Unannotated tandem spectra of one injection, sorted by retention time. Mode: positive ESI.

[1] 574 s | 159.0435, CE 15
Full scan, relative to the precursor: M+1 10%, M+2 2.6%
Product m/z;Abund
62.990;20
73.009;30
78.985;75
86.009;29
87.026;95
89.006;38
101.004;91
102.999;22
111.026;20
112.029;36
113.005;100
116.999;20
123.022;26
141.037;67

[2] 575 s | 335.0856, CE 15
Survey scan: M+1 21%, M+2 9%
Product m/z;Abund
122.955;60
136.970;20
138.949;100
140.965;15
156.958;46
159.045;19
162.985;42
164.963;39
190.978;35
200.997;27
202.976;19
219.005;31
219.010;50
261.052;59

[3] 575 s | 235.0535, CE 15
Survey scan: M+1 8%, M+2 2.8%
Product m/z;Abund
95.075;15
109.075;11
131.011;8
138.949;100
139.948;20
156.957;29
156.962;16
162.973;7
164.960;13
164.967;18
182.990;11
194.976;8
204.070;8
235.056;9

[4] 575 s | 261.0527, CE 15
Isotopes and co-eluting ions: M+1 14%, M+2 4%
Product m/z;Abund
108.993;35
122.944;35
122.952;99
130.957;88
135.010;41
138.947;77
138.951;91
140.963;93
146.991;49
178.982;32
199.056;46
207.154;37
227.079;100
228.082;82

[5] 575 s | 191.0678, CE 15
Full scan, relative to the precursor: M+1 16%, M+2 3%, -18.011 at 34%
Product m/z;Abund
64.987;22
77.006;21
79.056;25
79.983;17
89.005;16
101.003;16
103.021;47
113.003;46
116.997;17
131.013;100
133.026;25
135.011;29
141.030;17
159.044;54

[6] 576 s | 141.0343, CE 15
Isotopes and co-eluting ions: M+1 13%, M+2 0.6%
Product m/z;Abund
76.918;41
106.925;100
114.400;27

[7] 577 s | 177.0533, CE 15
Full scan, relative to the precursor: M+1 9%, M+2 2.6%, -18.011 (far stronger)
Product m/z;Abund
54.923;21
62.989;38
71.050;31
78.985;100
80.981;41
89.005;18
101.003;42
107.018;25
116.998;78
131.010;20
131.015;18
135.011;67
141.034;28
159.044;89

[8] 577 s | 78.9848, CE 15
Product m/z;Abund
52.457;73
52.803;43
54.853;41
57.691;89
59.173;80
60.736;61
61.656;52
64.753;39
70.048;50
75.068;100
76.229;84

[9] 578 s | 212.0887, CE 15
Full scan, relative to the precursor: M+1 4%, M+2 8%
Product m/z;Abund
111.903;41
122.954;44
123.008;47
123.088;51
134.024;44
140.962;43
142.963;41
152.036;100
153.144;56
156.959;75
192.888;66
194.124;80
197.833;67
208.077;56

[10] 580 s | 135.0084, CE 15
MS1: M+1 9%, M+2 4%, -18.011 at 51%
Product m/z;Abund
62.930;13
70.900;21
78.984;100
79.056;16
122.024;18
126.079;19
132.993;27
135.006;21

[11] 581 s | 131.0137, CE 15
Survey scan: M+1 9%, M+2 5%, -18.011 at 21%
Product m/z;Abund
78.987;87
89.040;100
99.993;90
103.910;52
104.996;76
131.015;97

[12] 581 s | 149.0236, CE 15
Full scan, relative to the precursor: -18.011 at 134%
Product m/z;Abund
62.990;37
85.765;44
97.080;100
119.013;39
119.695;78

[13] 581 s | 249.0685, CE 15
Product m/z;Abund
107.963;54
110.081;50
112.096;36
114.124;32
127.075;39
155.058;27
166.027;43
170.975;100
231.054;54

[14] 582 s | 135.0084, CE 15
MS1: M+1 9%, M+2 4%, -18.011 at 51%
Product m/z;Abund
78.985;100
110.081;84
132.992;64

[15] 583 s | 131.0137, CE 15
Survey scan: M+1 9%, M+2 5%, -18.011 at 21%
Product m/z;Abund
78.983;90
113.107;100

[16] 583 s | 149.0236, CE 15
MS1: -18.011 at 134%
Product m/z;Abund
78.985;100
80.050;54
86.990;66
93.002;66
121.965;28
131.015;36
149.023;78

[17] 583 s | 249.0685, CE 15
Product m/z;Abund
78.983;99
104.946;92
116.998;76
123.032;76
132.903;69
135.090;59
163.119;72
175.008;66
180.958;86
209.066;100
223.071;66

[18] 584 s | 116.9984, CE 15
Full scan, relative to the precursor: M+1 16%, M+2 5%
Product m/z;Abund
76.355;56
105.675;100

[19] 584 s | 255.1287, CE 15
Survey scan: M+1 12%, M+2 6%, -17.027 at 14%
Product m/z;Abund
78.985;24
100.074;33
113.995;28
130.131;30
138.950;100
138.954;22
141.123;47
156.150;27
156.957;86
160.044;42
171.157;21
202.086;39
238.108;28
240.208;41

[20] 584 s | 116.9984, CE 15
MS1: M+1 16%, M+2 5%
Product m/z;Abund
78.982;100

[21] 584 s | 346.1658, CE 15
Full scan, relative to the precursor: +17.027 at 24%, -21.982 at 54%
Product m/z;Abund
122.953;16
125.105;9
135.090;15
138.949;8
156.959;14
162.981;9
162.988;7
164.963;11
174.982;8
200.996;11
219.009;13
261.053;16
319.280;7
346.167;100

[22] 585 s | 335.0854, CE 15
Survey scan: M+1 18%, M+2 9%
Product m/z;Abund
78.984;26
122.954;36
138.949;100
139.949;14
156.958;29
159.042;14
162.984;13
164.963;22
190.976;23
194.974;15
201.001;31
219.008;64
220.011;13
261.052;58

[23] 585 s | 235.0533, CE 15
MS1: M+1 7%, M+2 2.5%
Product m/z;Abund
120.936;7
125.072;9
138.949;100
139.112;15
156.961;44
158.978;9
164.959;10
164.964;25
176.966;16
182.989;10
194.120;8
194.977;13
202.080;9
235.056;31

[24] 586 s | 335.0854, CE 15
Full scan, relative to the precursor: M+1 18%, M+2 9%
Product m/z;Abund
79.054;12
122.954;34
138.949;100
140.966;22
146.954;15
156.958;28
159.043;22
162.983;31
164.963;27
190.976;14
200.999;19
202.977;12
219.008;50
261.052;40

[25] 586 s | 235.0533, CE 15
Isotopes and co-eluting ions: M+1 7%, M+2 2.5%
Product m/z;Abund
78.986;29
113.106;11
119.083;8
138.100;8
138.948;100
139.951;29
140.950;9
156.145;8
156.960;14
157.955;10
158.956;12
167.938;10
172.048;9
174.968;16

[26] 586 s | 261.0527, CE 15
Product m/z;Abund
72.962;46
78.984;56
110.990;100
120.940;51
123.953;55
136.973;55
140.966;91
152.115;46
163.982;58
194.970;48
208.988;58
221.050;45
227.076;76
259.130;45

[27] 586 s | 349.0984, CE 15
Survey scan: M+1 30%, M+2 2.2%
Product m/z;Abund
79.053;30
97.114;47
120.940;34
122.955;100
136.971;25
138.949;74
147.934;31
162.983;28
177.000;32
190.980;83
201.994;41
219.005;86
261.051;69
322.164;27

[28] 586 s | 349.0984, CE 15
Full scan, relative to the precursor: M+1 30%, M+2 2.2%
Product m/z;Abund
122.957;31
138.948;73
139.952;36
146.951;19
156.960;38
162.984;44
190.977;30
200.999;60
202.000;25
202.977;21
219.007;100
261.053;20
262.055;21
263.052;24

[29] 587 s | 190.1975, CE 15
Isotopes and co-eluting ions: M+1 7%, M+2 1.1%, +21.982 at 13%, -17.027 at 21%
Product m/z;Abund
62.988;89
64.887;64
78.983;61
87.092;52
93.000;71
101.003;41
103.019;30
103.023;71
113.003;60
122.987;32
126.040;100
136.101;45
145.123;34
190.199;28

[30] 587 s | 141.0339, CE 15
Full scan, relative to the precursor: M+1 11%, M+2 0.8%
Product m/z;Abund
58.957;50
89.410;89
97.078;96
115.020;100

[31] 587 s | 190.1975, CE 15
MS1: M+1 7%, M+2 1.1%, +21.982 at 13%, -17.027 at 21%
Product m/z;Abund
77.006;30
86.991;26
92.999;85
96.082;40
97.011;29
108.995;71
113.003;57
117.034;29
127.082;42
131.010;28
131.015;49
133.031;67
149.025;45
159.043;100

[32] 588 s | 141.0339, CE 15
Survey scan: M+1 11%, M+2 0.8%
Product m/z;Abund
75.675;100
97.011;91
113.001;53

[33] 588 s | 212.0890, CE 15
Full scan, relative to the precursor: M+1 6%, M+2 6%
Product m/z;Abund
61.022;91
78.984;27
84.068;25
116.999;21
122.955;100
147.045;22
150.054;28
156.961;28
162.135;40
177.075;18
179.094;28
194.120;32
197.214;30
202.984;23

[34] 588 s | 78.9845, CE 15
Product m/z;Abund
64.539;83
72.996;39
76.197;100

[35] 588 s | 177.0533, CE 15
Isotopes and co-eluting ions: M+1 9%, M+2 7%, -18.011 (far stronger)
Product m/z;Abund
62.990;27
77.007;61
78.983;71
78.986;96
87.027;40
115.000;45
116.997;60
117.002;71
131.014;45
135.008;100
142.034;31
159.041;75
160.047;30
170.124;42

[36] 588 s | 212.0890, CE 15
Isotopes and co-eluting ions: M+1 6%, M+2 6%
Product m/z;Abund
78.980;80
78.985;73
85.072;36
107.016;30
111.021;41
113.103;46
120.024;35
122.954;100
150.097;34
157.954;36
170.969;27
170.974;55
176.069;100
194.125;65

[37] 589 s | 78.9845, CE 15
Product m/z;Abund
77.060;100

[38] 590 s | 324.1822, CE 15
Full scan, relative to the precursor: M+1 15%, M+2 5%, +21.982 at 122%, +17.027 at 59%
Product m/z;Abund
96.995;43
107.057;42
141.034;57
176.031;42
188.197;50
202.086;49
241.214;47
270.703;62
278.112;50
282.119;48
307.163;90
308.154;42
308.162;89
324.181;100

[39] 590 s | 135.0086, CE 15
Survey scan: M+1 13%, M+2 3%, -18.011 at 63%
Product m/z;Abund
68.886;74
69.092;57
83.103;87
106.001;100
109.848;70
127.088;36
135.008;36

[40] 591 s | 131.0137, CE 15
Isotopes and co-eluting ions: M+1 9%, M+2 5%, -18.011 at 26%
Product m/z;Abund
54.102;100
65.626;21
66.675;12
71.089;12
71.261;14
83.817;21
107.013;17
131.016;14

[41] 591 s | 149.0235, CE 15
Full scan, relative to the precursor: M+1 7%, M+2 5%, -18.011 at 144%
Product m/z;Abund
77.004;50
119.016;50
121.009;100

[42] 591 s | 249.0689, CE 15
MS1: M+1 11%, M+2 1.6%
Product m/z;Abund
68.966;42
70.065;40
99.089;82
111.086;100
122.955;42
123.107;46
138.102;72
138.949;58
140.111;40
140.965;58
151.022;72
156.959;58
214.051;40
238.198;48

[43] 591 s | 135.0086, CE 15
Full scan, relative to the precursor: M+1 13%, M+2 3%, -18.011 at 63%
Product m/z;Abund
64.994;36
78.985;100
119.987;55
135.009;29

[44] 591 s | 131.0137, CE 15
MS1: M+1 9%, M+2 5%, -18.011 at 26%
Product m/z;Abund
92.999;41
104.999;86
113.003;61
115.022;100

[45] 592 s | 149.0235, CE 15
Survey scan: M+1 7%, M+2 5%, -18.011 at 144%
Product m/z;Abund
80.987;32
92.998;25
113.004;46
118.061;51
126.025;36
149.023;100

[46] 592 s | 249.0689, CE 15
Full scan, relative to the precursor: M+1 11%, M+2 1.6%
Product m/z;Abund
94.052;37
116.998;44
128.058;61
138.946;81
139.106;47
145.005;36
147.155;31
154.004;44
166.028;100
178.018;37
183.013;46
189.160;34
211.107;53
249.071;39

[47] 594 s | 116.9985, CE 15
Product m/z;Abund
83.186;53
104.113;64
108.091;100
109.822;53

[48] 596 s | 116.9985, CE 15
Product m/z;Abund
62.989;100
101.239;89

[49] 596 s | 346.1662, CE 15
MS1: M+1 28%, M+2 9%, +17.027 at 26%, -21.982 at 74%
Product m/z;Abund
122.069;9
122.955;11
137.104;9
138.949;19
151.107;24
156.961;11
190.978;20
192.994;13
200.998;9
219.013;11
240.212;9
262.834;9
328.151;12
346.165;100

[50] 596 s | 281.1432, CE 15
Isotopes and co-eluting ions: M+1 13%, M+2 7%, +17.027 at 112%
Product m/z;Abund
68.032;28
70.065;20
72.080;27
98.081;20
99.089;19
100.075;24
143.117;28
179.137;41
194.974;18
202.083;23
238.103;26
245.124;28
257.123;27
281.145;100

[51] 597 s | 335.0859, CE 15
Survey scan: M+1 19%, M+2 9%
Product m/z;Abund
78.984;13
122.954;23
138.949;100
139.950;13
156.959;27
159.043;24
162.984;18
164.963;18
190.978;30
194.973;13
200.996;19
219.008;25
220.007;11
261.052;45

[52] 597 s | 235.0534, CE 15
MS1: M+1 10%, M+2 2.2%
Product m/z;Abund
87.092;8
107.039;6
122.938;13
136.094;5
138.948;100
139.949;12
151.107;5
152.060;15
154.127;9
156.957;8
162.130;4
164.961;10
202.086;5
235.053;16

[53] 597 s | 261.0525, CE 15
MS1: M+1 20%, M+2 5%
Product m/z;Abund
118.087;25
122.953;70
138.946;26
138.952;100
139.061;24
146.954;21
161.081;25
162.986;66
164.961;74
174.986;29
183.150;22
200.999;32
204.924;31
227.083;49

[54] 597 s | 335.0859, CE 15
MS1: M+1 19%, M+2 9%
Product m/z;Abund
78.985;13
122.953;30
138.949;100
140.965;12
146.953;17
156.958;32
159.042;24
162.984;30
164.963;18
190.983;13
194.972;15
200.997;14
219.007;46
261.052;42

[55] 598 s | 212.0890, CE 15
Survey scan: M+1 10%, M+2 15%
Product m/z;Abund
61.068;94
62.992;22
78.984;54
94.063;29
98.082;35
113.963;28
114.009;21
122.955;77
129.034;21
138.098;59
147.044;100
159.042;20
161.182;29
183.055;29

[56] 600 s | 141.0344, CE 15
Product m/z;Abund
53.488;27
78.804;44
87.091;56
95.371;44
110.132;55
113.187;100

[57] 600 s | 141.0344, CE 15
Product m/z;Abund
97.007;66
97.073;62
101.005;45
103.019;100
109.076;38
128.063;48

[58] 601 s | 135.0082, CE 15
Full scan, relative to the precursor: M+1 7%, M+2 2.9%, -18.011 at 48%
Product m/z;Abund
51.952;22
62.988;16
78.984;13
88.957;14
89.928;100
129.927;15
135.005;28
135.010;44

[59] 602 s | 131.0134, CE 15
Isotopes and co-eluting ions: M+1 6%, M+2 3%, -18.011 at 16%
Product m/z;Abund
78.985;55
85.011;24
111.009;100

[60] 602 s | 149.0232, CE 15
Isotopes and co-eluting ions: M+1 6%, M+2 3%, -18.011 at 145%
Product m/z;Abund
50.053;64
62.990;58
70.067;44
92.999;62
101.004;100
109.011;55
149.024;70

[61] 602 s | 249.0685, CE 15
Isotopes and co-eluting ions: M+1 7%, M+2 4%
Product m/z;Abund
58.963;62
110.080;48
113.136;62
122.957;94
122.989;48
158.080;28
173.974;46
181.217;38
183.162;100
202.086;40
208.978;28
223.073;60

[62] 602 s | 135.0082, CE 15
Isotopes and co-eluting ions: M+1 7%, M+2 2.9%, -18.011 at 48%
Product m/z;Abund
78.984;94
81.587;41
135.005;44
135.010;100

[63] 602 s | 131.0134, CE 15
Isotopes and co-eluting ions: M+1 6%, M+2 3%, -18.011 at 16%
Product m/z;Abund
61.013;44
113.005;100
114.002;98

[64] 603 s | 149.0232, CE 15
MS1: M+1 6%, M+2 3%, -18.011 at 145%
Product m/z;Abund
77.006;78
111.027;47
113.003;100
149.026;81

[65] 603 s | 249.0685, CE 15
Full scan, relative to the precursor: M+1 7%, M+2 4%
Product m/z;Abund
111.090;100
127.953;67
138.945;42
146.080;58
178.122;33
194.147;42
202.081;63
209.143;65

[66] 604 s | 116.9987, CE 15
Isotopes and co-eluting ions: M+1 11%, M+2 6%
Product m/z;Abund
63.873;70
71.736;56
92.362;100
107.832;96
113.987;56
114.694;85

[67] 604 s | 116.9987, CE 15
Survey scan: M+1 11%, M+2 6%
Product m/z;Abund
61.122;100
111.496;77

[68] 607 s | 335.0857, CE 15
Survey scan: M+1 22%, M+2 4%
Product m/z;Abund
116.999;10
122.955;33
138.949;100
146.956;9
156.958;23
159.045;16
162.983;22
164.964;10
190.975;11
194.974;15
200.997;15
219.009;26
261.052;32
321.135;10

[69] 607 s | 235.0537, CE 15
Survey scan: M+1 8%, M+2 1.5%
Product m/z;Abund
83.016;8
97.011;11
113.103;10
122.952;7
138.949;100
139.946;10
139.950;11
146.950;9
156.958;40
158.962;6
164.967;11
165.971;10
180.978;8
194.972;14

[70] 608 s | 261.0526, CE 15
Product m/z;Abund
78.983;100
122.956;61
123.953;35
134.955;56
135.007;37
138.102;36
138.949;85
147.160;44
148.970;54
156.961;82
163.983;77
176.021;36
183.987;54
188.996;75

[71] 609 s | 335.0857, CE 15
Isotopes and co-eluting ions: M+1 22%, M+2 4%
Product m/z;Abund
122.954;31
131.016;14
138.949;100
139.949;14
156.959;50
159.044;19
162.984;18
164.963;20
176.963;13
190.978;31
202.978;23
219.008;56
220.987;18
261.053;53

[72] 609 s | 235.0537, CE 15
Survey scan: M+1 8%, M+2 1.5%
Product m/z;Abund
78.985;15
122.954;19
124.095;15
125.103;16
127.080;13
131.017;13
138.949;100
139.950;13
140.949;43
156.958;27
167.941;17
176.961;34
190.979;18
196.976;15

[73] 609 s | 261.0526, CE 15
Product m/z;Abund
67.054;49
98.973;73
104.943;60
122.958;100
131.012;65
141.034;94
146.990;90
152.991;90
176.961;46
190.977;71
209.993;42
210.124;92
212.983;58
227.076;58

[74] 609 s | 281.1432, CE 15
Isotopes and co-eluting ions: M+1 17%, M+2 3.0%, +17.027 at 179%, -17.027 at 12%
Product m/z;Abund
56.052;21
60.975;39
97.078;65
98.080;30
125.106;27
127.083;26
143.117;39
166.960;20
197.054;18
202.083;25
203.085;23
204.080;17
239.104;33
281.140;100

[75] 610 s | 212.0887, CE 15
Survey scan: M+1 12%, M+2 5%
Product m/z;Abund
72.083;100
87.090;88
96.065;62
112.100;67
122.079;37
122.952;97
122.957;82
130.131;37
138.098;35
140.966;56
152.107;44
176.070;44
194.082;44
194.127;90

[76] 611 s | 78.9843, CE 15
Product m/z;Abund
69.805;100
70.990;99

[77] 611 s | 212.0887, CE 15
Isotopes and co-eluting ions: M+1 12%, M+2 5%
Product m/z;Abund
78.985;100
106.996;36
111.088;36
114.038;52
123.953;40
124.089;25
126.101;22
128.050;27
131.012;29
156.957;66
176.065;26
192.961;31
194.125;76
197.167;34

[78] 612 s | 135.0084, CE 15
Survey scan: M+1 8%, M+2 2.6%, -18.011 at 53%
Product m/z;Abund
68.968;100
77.007;95
78.983;92
87.908;67

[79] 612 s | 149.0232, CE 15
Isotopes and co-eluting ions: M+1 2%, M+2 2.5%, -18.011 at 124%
Product m/z;Abund
77.005;100
80.143;79
92.998;66
145.999;52

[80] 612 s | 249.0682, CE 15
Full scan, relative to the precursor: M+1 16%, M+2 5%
Product m/z;Abund
89.005;36
122.951;21
130.129;27
138.953;100
140.117;47
159.067;47
161.023;40
162.097;23
174.907;19
174.953;21
188.014;22
222.174;23

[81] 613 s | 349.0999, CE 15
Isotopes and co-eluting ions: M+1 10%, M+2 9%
Product m/z;Abund
78.984;28
122.954;60
138.948;57
141.101;39
152.962;39
156.959;28
162.983;81
164.964;48
179.982;29
180.993;46
202.977;40
219.009;100
220.004;27
261.052;87

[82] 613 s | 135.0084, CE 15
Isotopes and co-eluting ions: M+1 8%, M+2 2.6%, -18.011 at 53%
Product m/z;Abund
68.208;100

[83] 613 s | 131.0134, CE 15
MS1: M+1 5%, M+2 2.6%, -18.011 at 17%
Product m/z;Abund
93.202;38
104.999;32
105.132;100

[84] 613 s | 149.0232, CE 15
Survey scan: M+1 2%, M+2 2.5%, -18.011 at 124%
Product m/z;Abund
77.143;49
80.048;50
93.001;100
105.049;65
105.226;85

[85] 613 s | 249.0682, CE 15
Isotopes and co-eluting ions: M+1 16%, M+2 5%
Product m/z;Abund
113.107;94
114.107;93
138.949;88
141.955;62
148.994;65
165.111;50
176.020;47
190.036;59
190.973;100
204.076;91
221.075;47
235.085;69
249.070;69

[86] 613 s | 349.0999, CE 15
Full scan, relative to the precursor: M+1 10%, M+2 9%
Product m/z;Abund
122.956;90
136.996;25
138.949;100
140.965;30
156.956;61
162.983;49
190.979;39
200.997;22
219.008;81
221.004;24
250.076;45
265.111;26
315.215;20
337.299;21

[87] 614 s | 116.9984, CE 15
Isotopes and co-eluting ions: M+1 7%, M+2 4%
Product m/z;Abund
86.221;64
115.263;100

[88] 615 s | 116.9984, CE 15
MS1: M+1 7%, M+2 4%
Product m/z;Abund
78.985;100

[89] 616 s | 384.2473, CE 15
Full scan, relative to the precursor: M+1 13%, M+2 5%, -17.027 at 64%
Product m/z;Abund
126.076;27
135.079;18
202.087;18
218.178;29
238.107;20
280.111;20
281.144;78
284.731;25
298.165;24
298.174;23
304.971;24
365.207;30
367.228;26
384.249;100

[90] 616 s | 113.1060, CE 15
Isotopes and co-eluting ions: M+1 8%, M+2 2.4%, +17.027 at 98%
Product m/z;Abund
59.515;100
95.940;52

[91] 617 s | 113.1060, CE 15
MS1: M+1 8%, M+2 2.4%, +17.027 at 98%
Product m/z;Abund
65.277;82
84.268;64
96.102;94
107.605;88
113.105;100

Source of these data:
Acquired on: Waters SYNAPT G2-S
